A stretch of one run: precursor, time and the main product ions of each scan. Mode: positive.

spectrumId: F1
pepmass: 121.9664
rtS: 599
ms2:
- [83.061, 97]
- [108.069, 101]
- [121.968, 1000]

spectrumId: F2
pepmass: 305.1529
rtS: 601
ms2:
- [80.949, 301]
- [87.981, 398]
- [91.057, 277]
- [105.003, 217]
- [151.089, 277]
- [168.034, 880]
- [170.025, 205]
- [173.001, 229]
- [190.021, 1000]
- [203.113, 205]
- [212.238, 615]
- [214.998, 566]
- [236.971, 253]
- [238.946, 205]
- [243.126, 265]
- [249.234, 470]
- [255.930, 217]
- [258.006, 265]
- [260.149, 301]
- [290.144, 338]
- [303.137, 663]
- [303.311, 205]

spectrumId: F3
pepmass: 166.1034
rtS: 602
ms2:
- [83.060, 21]
- [84.052, 26]
- [122.078, 23]
- [123.079, 22]
- [124.061, 18]
- [124.089, 1000]
- [125.083, 141]
- [127.086, 19]
- [137.077, 17]
- [148.091, 79]
- [149.088, 32]
- [166.100, 946]

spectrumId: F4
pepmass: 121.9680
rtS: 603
ms2:
- [121.093, 126]
- [121.969, 1000]
- [122.093, 397]

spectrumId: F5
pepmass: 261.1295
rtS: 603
ms2:
- [90.979, 48]
- [122.059, 30]
- [138.105, 50]
- [147.012, 37]
- [152.085, 40]
- [158.973, 51]
- [189.074, 56]
- [205.083, 32]
- [234.171, 34]
- [242.132, 29]
- [261.132, 1000]

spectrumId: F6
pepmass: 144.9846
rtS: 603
ms2:
- [85.040, 58]
- [103.051, 11]
- [104.048, 20]
- [121.967, 1000]
- [123.966, 34]
- [131.963, 222]
- [132.007, 11]
- [144.983, 414]

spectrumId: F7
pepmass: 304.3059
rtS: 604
ms2:
- [82.949, 95]
- [91.056, 307]
- [113.061, 191]
- [155.967, 126]
- [163.005, 216]
- [168.037, 397]
- [169.040, 116]
- [170.022, 95]
- [170.038, 111]
- [176.068, 121]
- [180.988, 191]
- [190.023, 121]
- [201.074, 111]
- [212.235, 191]
- [234.029, 95]
- [258.005, 90]
- [304.304, 1000]

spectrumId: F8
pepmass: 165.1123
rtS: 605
ms2:
- [82.070, 31]
- [83.062, 83]
- [84.045, 36]
- [91.981, 30]
- [93.045, 46]
- [97.079, 69]
- [107.046, 49]
- [107.065, 27]
- [123.091, 26]
- [124.088, 557]
- [125.076, 64]
- [137.065, 41]
- [148.086, 131]
- [165.115, 1000]

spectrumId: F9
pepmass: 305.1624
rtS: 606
ms2:
- [80.947, 32]
- [87.977, 44]
- [91.056, 93]
- [92.062, 27]
- [104.015, 51]
- [117.953, 23]
- [125.022, 36]
- [145.068, 47]
- [147.008, 24]
- [151.012, 27]
- [168.039, 36]
- [170.023, 53]
- [189.992, 30]
- [190.018, 61]
- [212.238, 208]
- [258.011, 39]
- [276.217, 39]
- [303.146, 69]
- [305.159, 1000]

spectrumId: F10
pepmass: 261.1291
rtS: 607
ms2:
- [85.076, 41]
- [90.980, 136]
- [130.968, 59]
- [139.104, 44]
- [162.059, 43]
- [174.109, 34]
- [175.099, 87]
- [217.149, 41]
- [219.142, 41]
- [221.167, 37]
- [241.293, 87]
- [261.133, 1000]

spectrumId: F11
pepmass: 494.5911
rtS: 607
ms2:
- [89.906, 248]
- [90.982, 309]
- [145.069, 299]
- [148.013, 299]
- [158.963, 1000]
- [168.037, 299]
- [170.037, 433]
- [187.032, 423]
- [230.094, 309]
- [282.820, 206]
- [291.111, 289]
- [359.225, 227]
- [361.044, 299]
- [386.819, 217]
- [387.074, 351]
- [452.988, 402]
- [454.356, 217]
- [463.151, 351]
- [489.808, 268]
- [491.342, 217]
- [492.270, 237]
- [492.569, 299]

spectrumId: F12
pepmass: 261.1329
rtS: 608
ms2:
- [90.981, 34]
- [126.033, 38]
- [136.048, 45]
- [144.087, 48]
- [148.068, 31]
- [175.904, 40]
- [176.066, 36]
- [189.072, 34]
- [219.168, 46]
- [261.131, 1000]

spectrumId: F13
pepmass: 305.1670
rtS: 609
ms2:
- [87.984, 347]
- [90.971, 165]
- [91.057, 397]
- [113.065, 215]
- [140.069, 182]
- [151.014, 215]
- [168.037, 785]
- [170.028, 612]
- [170.965, 207]
- [178.056, 157]
- [182.067, 248]
- [190.018, 1000]
- [212.237, 744]
- [213.233, 182]
- [229.106, 149]
- [245.227, 149]
- [258.009, 231]
- [302.368, 240]
- [303.142, 314]

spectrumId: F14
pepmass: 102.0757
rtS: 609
ms2:
- [101.073, 1000]
- [102.077, 115]
- [102.130, 167]

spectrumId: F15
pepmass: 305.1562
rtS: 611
ms2:
- [87.979, 37]
- [90.977, 21]
- [100.921, 21]
- [101.073, 24]
- [104.012, 28]
- [140.073, 29]
- [145.121, 30]
- [145.963, 18]
- [151.012, 26]
- [168.036, 189]
- [170.032, 25]
- [171.035, 27]
- [190.025, 76]
- [212.199, 25]
- [212.237, 84]
- [213.242, 23]
- [215.020, 29]
- [222.983, 21]
- [258.008, 37]
- [262.906, 37]
- [303.147, 64]
- [305.158, 1000]

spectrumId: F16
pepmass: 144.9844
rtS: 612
ms2:
- [85.040, 21]
- [86.045, 14]
- [103.961, 29]
- [104.047, 17]
- [121.968, 1000]
- [122.967, 17]
- [123.965, 34]
- [131.962, 246]
- [144.983, 278]

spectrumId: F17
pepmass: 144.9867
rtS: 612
ms2:
- [85.043, 16]
- [104.048, 16]
- [121.930, 11]
- [121.967, 1000]
- [122.961, 15]
- [123.965, 42]
- [126.095, 18]
- [128.074, 24]
- [131.964, 339]
- [132.963, 14]
- [144.984, 394]

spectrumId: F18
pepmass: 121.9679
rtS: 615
ms2:
- [83.064, 381]
- [90.936, 298]
- [121.970, 1000]

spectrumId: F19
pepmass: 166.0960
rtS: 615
ms2:
- [82.030, 22]
- [83.067, 36]
- [84.046, 88]
- [94.067, 28]
- [108.005, 31]
- [108.999, 25]
- [118.929, 31]
- [123.089, 27]
- [124.089, 918]
- [125.087, 136]
- [126.080, 22]
- [148.082, 39]
- [166.099, 1000]

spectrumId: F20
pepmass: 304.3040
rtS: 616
ms2:
- [87.976, 137]
- [90.978, 111]
- [91.056, 114]
- [104.009, 211]
- [120.989, 97]
- [155.967, 111]
- [162.058, 57]
- [167.011, 51]
- [168.037, 219]
- [169.033, 83]
- [170.036, 131]
- [190.008, 77]
- [191.027, 51]
- [212.235, 122]
- [213.243, 88]
- [235.901, 51]
- [238.274, 66]
- [258.004, 114]
- [302.254, 66]
- [302.314, 88]
- [304.303, 1000]

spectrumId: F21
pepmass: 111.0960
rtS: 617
ms2:
- [82.937, 71]
- [97.013, 77]
- [111.094, 1000]

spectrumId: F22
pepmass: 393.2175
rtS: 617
ms2:
- [82.950, 57]
- [87.977, 57]
- [90.979, 398]
- [104.005, 95]
- [147.017, 60]
- [156.013, 60]
- [158.968, 65]
- [189.009, 55]
- [191.016, 62]
- [192.016, 90]
- [226.959, 251]
- [227.203, 52]
- [227.960, 85]
- [258.009, 52]
- [258.962, 52]
- [322.966, 40]
- [325.923, 47]
- [335.123, 50]
- [336.228, 67]
- [391.183, 47]
- [393.212, 1000]

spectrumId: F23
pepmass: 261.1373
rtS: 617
ms2:
- [90.980, 651]
- [109.881, 419]
- [126.024, 512]
- [165.095, 1000]
- [178.113, 535]
- [199.162, 442]
- [200.203, 604]
- [204.988, 628]
- [233.127, 489]
- [234.865, 651]
- [259.057, 535]

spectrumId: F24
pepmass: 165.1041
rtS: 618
ms2:
- [81.049, 39]
- [83.063, 130]
- [107.063, 45]
- [110.073, 61]
- [124.090, 1000]
- [124.115, 59]
- [125.074, 52]
- [125.894, 43]
- [148.089, 304]

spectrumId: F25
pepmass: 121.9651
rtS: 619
ms2:
- [82.069, 152]
- [121.968, 1000]

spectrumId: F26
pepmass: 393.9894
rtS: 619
ms2:
- [90.979, 918]
- [120.987, 120]
- [126.021, 104]
- [140.898, 104]
- [152.007, 131]
- [155.966, 180]
- [158.964, 1000]
- [190.021, 251]
- [190.897, 153]
- [198.981, 109]
- [220.097, 115]
- [223.961, 208]
- [226.959, 344]
- [258.009, 115]
- [258.096, 175]
- [269.001, 115]
- [289.170, 115]
- [296.148, 115]
- [325.896, 109]
- [375.295, 126]
- [392.167, 213]
- [392.280, 169]

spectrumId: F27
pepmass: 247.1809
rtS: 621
ms2:
- [80.948, 72]
- [83.065, 51]
- [124.089, 1000]
- [125.090, 150]
- [147.073, 65]
- [163.125, 43]
- [165.112, 43]
- [189.109, 60]
- [190.018, 63]
- [206.146, 56]

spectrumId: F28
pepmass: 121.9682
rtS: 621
ms2:
- [103.958, 41]
- [108.949, 46]
- [121.968, 1000]

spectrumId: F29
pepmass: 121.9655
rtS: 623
ms2:
- [121.080, 69]
- [121.967, 1000]
- [122.077, 284]
- [122.097, 365]

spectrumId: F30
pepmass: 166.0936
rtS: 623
ms2:
- [83.064, 64]
- [84.049, 53]
- [84.067, 47]
- [99.056, 82]
- [124.088, 1000]
- [125.062, 56]
- [125.081, 198]
- [148.061, 60]
- [148.089, 242]

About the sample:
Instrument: maXis
Study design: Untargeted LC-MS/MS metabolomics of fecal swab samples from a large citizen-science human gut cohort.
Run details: run type: blank
Study: AmericanGut3K dataset
